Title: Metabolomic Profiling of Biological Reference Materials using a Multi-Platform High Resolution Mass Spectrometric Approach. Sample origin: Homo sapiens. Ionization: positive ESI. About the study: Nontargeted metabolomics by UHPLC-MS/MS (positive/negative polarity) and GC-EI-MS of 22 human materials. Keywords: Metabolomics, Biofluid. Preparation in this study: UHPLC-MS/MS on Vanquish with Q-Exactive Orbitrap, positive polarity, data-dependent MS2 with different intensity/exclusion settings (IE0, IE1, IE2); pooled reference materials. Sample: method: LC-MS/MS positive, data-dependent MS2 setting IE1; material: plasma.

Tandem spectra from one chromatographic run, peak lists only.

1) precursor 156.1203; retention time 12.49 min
53.9607, 3
56.9162, 2
69.8970, 3
72.9371, 6
77.0415, 8
90.9475, 8
105.0731, 100
113.9638, 8
114.1276, 17
114.9654, 9
121.0678, 4
124.0872, 3
128.0888, 4
131.9743, 7
132.9765, 7
133.1044, 29
150.9676, 3

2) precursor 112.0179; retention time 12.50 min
55.9346, 3
56.9651, 4
70.0086, 4
70.9419, 18
70.9547, 3
70.9578, 20
88.0044, 9
88.9523, 15
88.9684, 13
89.0018, 73
93.9975, 4
95.0133, 3
97.0095, 4
98.0072, 100
104.9514, 4
107.0124, 7
110.0254, 5

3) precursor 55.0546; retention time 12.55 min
51.0233, 2
53.0026, 18
53.0389, 38
55.0546, 100

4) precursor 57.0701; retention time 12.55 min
53.0026, 100

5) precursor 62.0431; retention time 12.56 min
59.5213, 7
62.0432, 100

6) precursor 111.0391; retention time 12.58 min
55.0547, 2
56.9651, 3
57.9351, 3
69.0701, 4
70.0652, 5
83.0603, 3
88.0042, 77
97.0095, 100
106.0147, 12
109.0279, 4

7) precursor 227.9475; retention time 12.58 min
119.0365, 14
171.9580, 4
182.7990, 1
199.9530, 2
227.9475, 100

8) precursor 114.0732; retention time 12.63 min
55.0546, 3
68.0496, 4
69.0701, 3
71.0291, 26
72.0808, 14
72.9371, 91
73.0468, 24
79.0209, 3
80.0344, 10
86.0600, 3
86.0712, 4
90.9477, 54
91.0010, 5
91.0573, 100
93.0366, 3
100.0061, 2
108.9583, 15

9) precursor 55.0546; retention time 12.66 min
51.0232, 1
53.0026, 19
53.0389, 40
55.0545, 100

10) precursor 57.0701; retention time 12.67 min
53.0026, 100

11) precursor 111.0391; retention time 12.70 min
55.0546, 3
56.9651, 2
57.9352, 2
69.0700, 3
70.0652, 4
83.0492, 2
88.0042, 62
97.0095, 100
106.0148, 12
109.0279, 3

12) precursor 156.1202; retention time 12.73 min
72.9372, 6
73.9375, 4
77.0417, 9
87.0623, 4
90.9478, 5
91.9483, 4
92.0806, 5
93.0366, 6
105.0730, 100
113.9637, 7
114.9655, 6
115.0934, 3
121.0680, 3
123.0833, 3
125.8778, 2
128.0702, 3
131.9741, 6
132.9760, 6
133.1042, 29

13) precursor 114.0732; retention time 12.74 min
55.0546, 4
58.0654, 3
68.0496, 3
69.0699, 2
71.0291, 28
72.0808, 15
72.9371, 97
73.0468, 25
80.0343, 12
81.0003, 2
86.0599, 3
86.0713, 3
90.9476, 63
91.0010, 5
91.0573, 100
93.0364, 3
108.9582, 16

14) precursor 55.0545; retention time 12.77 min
51.0232, 1
53.0025, 18
53.0389, 39
55.0545, 100

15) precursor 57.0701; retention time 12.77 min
53.0025, 100

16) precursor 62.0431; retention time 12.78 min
54.6776, 4
62.0432, 100

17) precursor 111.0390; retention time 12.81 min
55.0545, 3
56.9651, 3
57.9350, 3
70.0652, 4
77.0128, 3
78.9989, 4
83.0490, 3
87.0039, 2
88.0041, 77
97.0095, 100
106.0147, 17
109.0277, 8

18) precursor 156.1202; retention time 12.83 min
52.0491, 2
72.9370, 7
73.9373, 3
77.0415, 11
82.9465, 3
87.0624, 3
90.9476, 4
91.9478, 3
93.0365, 6
105.0729, 100
113.9637, 10
114.9652, 7
121.0682, 4
123.0833, 5
131.9741, 5
132.9755, 5
133.1043, 32
150.9688, 3

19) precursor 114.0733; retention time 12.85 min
55.0546, 3
68.0495, 3
69.0699, 3
70.0653, 2
71.0291, 19
72.0808, 14
72.9371, 96
73.0468, 24
73.0648, 3
80.0343, 10
86.0601, 2
86.0712, 4
90.9476, 62
91.0008, 3
91.0573, 100
93.0366, 2
108.9582, 17

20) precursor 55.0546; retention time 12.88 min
51.0233, 2
53.0025, 18
53.0389, 41
55.0545, 100

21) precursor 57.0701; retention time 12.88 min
53.0026, 100

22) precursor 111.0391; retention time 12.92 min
55.0545, 4
57.9351, 2
69.0700, 3
70.0653, 3
78.9987, 2
88.0042, 60
92.0796, 3
97.0095, 100
106.0147, 16
109.0277, 6

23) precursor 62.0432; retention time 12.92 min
50.2975, 4
55.2816, 5
59.5213, 5
62.0432, 100

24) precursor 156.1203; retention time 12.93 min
54.9966, 2
58.0036, 2
72.9370, 5
73.9377, 5
77.0417, 8
87.0625, 3
90.9476, 5
91.9479, 3
92.0817, 4
93.0368, 4
105.0730, 100
110.0970, 4
113.9635, 9
114.0987, 3
114.9660, 9
118.0848, 3
121.0677, 4
123.0837, 2
131.9742, 7
132.9756, 5
133.1043, 35
137.1102, 3
156.1204, 3

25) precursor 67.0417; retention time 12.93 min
53.0026, 45
56.7535, 39
65.0387, 100

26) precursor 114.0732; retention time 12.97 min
55.0545, 3
68.0496, 3
69.0700, 3
71.0291, 19
72.0808, 17
72.9371, 98
73.0468, 23
80.0343, 13
86.0601, 2
86.0712, 4
90.9476, 67
91.0011, 2
91.0573, 100
100.0060, 3
104.0819, 2
108.9583, 17

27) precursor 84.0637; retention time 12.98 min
50.0257, 13
56.0499, 100
69.9385, 14

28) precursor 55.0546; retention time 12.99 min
51.0232, 1
52.9257, 1
53.0025, 19
53.0389, 40
55.0545, 100

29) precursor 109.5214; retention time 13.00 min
67.0544, 13
71.9401, 3
72.9371, 2
74.9976, 7
77.9984, 4
81.0700, 4
82.0653, 4
84.0027, 3
86.0064, 4
87.0040, 100
90.9475, 4
96.0093, 25
105.0035, 3

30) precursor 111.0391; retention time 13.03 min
55.0546, 2
57.9351, 3
70.0652, 3
88.0042, 57
97.0095, 100
106.0148, 15
109.0278, 4

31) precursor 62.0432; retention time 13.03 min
54.0796, 4
56.6480, 4
62.0432, 100

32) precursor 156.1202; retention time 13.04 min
61.0340, 2
72.9371, 8
73.9377, 4
77.0417, 8
81.0001, 2
87.0376, 2
93.0366, 5
105.0730, 100
113.9636, 10
114.9654, 9
115.9637, 3
121.0678, 3
123.0840, 4
128.0894, 2
131.9741, 5
132.9758, 8
133.1043, 34
150.9686, 2

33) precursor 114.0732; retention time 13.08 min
68.0496, 2
69.0699, 2
71.0291, 9
71.9403, 2
72.0808, 10
72.9371, 100
73.0468, 18
80.0344, 6
86.0712, 3
90.9476, 67
91.0573, 74
108.9583, 19

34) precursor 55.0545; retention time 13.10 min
51.0232, 2
53.0026, 19
53.0389, 38
55.0545, 100

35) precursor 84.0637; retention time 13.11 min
51.0430, 8
56.0498, 100

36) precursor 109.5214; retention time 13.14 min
67.0543, 11
72.9370, 4
74.9974, 3
77.9984, 3
81.0698, 4
84.0028, 3
86.0063, 4
87.0039, 100
90.9475, 4
96.0092, 32

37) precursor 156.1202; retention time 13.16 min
72.9370, 15
73.9374, 6
77.0418, 9
87.0624, 4
90.9475, 10
91.9480, 3
93.0367, 4
96.0886, 2
105.0730, 100
113.9635, 16
114.9661, 18
115.9638, 4
123.0839, 4
131.9740, 10
132.9770, 10
133.1042, 35

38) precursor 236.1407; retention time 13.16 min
57.0703, 4
82.0650, 5
86.0964, 13
113.0535, 21
125.0001, 6
162.9809, 4
184.0731, 100
194.9747, 4
196.2049, 4
218.0367, 21
220.8707, 3
236.1420, 21

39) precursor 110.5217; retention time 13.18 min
57.9350, 3
72.9371, 3
77.9985, 5
78.9985, 2
87.0040, 84
88.0042, 77
90.9476, 3
96.0092, 19
97.0095, 100
106.0148, 13
108.0275, 3

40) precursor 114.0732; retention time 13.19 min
71.0291, 3
72.0807, 4
72.9371, 100
73.0467, 7
90.9476, 63
91.0573, 26
108.9582, 16

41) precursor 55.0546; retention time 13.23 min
51.0236, 1
52.1338, 1
53.0026, 15
53.0389, 32
55.0546, 100

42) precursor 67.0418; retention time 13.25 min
52.8749, 19
53.0026, 30
53.2979, 18
54.2177, 19
65.0387, 100

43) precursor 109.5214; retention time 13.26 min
67.0544, 4
72.9370, 4
77.9986, 4
86.0061, 3
87.0040, 100
90.9476, 3
96.0092, 33

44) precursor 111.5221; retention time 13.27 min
57.9351, 5
59.9304, 2
70.9418, 34
78.9987, 2
79.9964, 2
88.0042, 86
88.9523, 22
89.0018, 58
97.0095, 100
98.0072, 82
106.0148, 11
106.9626, 5
107.0125, 9
109.0276, 5

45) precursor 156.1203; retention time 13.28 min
62.9900, 2
72.9371, 25
73.9375, 12
77.0418, 9
90.9476, 17
91.9480, 9
93.0366, 5
105.0730, 100
108.9581, 5
109.9586, 3
113.9636, 33
114.9655, 28
115.9641, 3
121.0679, 4
123.0835, 4
131.9742, 21
132.9761, 24
133.1043, 41
133.9746, 3

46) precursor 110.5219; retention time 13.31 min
72.9371, 4
77.9986, 4
87.0040, 100
88.0042, 48
90.9476, 3
96.0093, 23
97.0095, 55
106.0148, 6

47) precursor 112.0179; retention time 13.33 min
59.9305, 4
70.9419, 41
79.9966, 3
88.0043, 3
88.9523, 24
89.0019, 82
92.0776, 2
97.0096, 8
98.0072, 100
106.9628, 5
107.0126, 12
110.0252, 6

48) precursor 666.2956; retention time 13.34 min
86.0964, 5
104.1070, 27
184.0733, 100
648.2745, 2
666.2938, 14

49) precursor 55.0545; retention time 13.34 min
53.0026, 23
53.0389, 38
55.0546, 100

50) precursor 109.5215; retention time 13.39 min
72.9371, 4
77.9986, 4
86.0063, 3
87.0040, 100
90.9476, 3
96.0093, 31

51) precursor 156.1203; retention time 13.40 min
72.9371, 16
73.9377, 9
77.0417, 9
87.0625, 3
90.9476, 11
91.9480, 4
93.0367, 5
105.0730, 100
108.9582, 3
113.9636, 21
114.9662, 20
121.0676, 4
123.0836, 3
131.9742, 11
132.9763, 15
133.1043, 35
